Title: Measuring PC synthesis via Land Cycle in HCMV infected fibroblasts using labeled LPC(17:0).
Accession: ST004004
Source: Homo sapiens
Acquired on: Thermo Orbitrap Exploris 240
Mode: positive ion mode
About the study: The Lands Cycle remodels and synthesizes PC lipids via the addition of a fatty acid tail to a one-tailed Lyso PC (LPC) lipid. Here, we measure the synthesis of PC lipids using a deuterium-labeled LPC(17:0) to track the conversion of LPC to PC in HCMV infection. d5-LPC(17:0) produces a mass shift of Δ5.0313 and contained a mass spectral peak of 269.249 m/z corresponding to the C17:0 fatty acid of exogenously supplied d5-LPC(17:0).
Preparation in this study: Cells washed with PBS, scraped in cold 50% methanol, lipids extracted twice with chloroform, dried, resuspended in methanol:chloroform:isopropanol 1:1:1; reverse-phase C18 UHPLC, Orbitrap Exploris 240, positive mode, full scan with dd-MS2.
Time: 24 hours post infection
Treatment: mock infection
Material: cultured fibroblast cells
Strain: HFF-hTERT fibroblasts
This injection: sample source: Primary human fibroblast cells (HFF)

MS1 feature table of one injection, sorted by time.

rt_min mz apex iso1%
4.10 871.3001 1.4e5 29
4.10 1220.2717 8.2e4 36
4.12 483.3274 7.3e4 -
4.13 329.1596 1.3e5 -
4.13 1219.2691 1.1e5 -
4.16 504.3531 1.5e5 -
4.16 302.3053 1.4e5 -
4.16 618.4001 1.1e5 -
4.16 1041.1585 8.1e4 70
4.17 522.3191 2.6e5 -
4.17 1063.3421 1.6e5 -
4.17 1051.1880 8.3e4 59
4.18 1045.1711 9.5e4 61
4.18 478.2928 8.2e4 36
4.19 568.3398 3.6e5 -
4.19 482.3242 2.4e5 -
4.19 1068.1785 8.6e4 67
4.20 523.3225 7.5e4 -
4.20 546.3456 6.7e4 -
4.21 386.2773 1.3e5 -
4.21 528.2992 9.8e4 -
4.22 1001.1778 6.3e4 -
4.23 570.2567 2.5e5 -
4.23 608.2274 1.3e5 40
4.23 339.2894 1.2e5 -
4.23 987.2506 6.9e4 123
4.25 546.2567 4.3e5 -
4.26 540.2390 9.9e4 -
4.26 1233.2005 6.6e4 -
4.27 361.2738 7.1e5 31
4.27 1406.3555 3.5e5 -
4.27 1412.3166 8.2e4 54
4.27 274.2740 8.1e4 -
4.28 228.2322 9.8e5 -
4.28 545.3432 3.3e5 -
4.28 986.2091 2.2e5 21
4.28 569.3432 1.3e5 -
4.28 829.2530 1.3e5 28
4.29 1255.3843 1.0e5 -
4.29 1191.2158 9.2e4 -
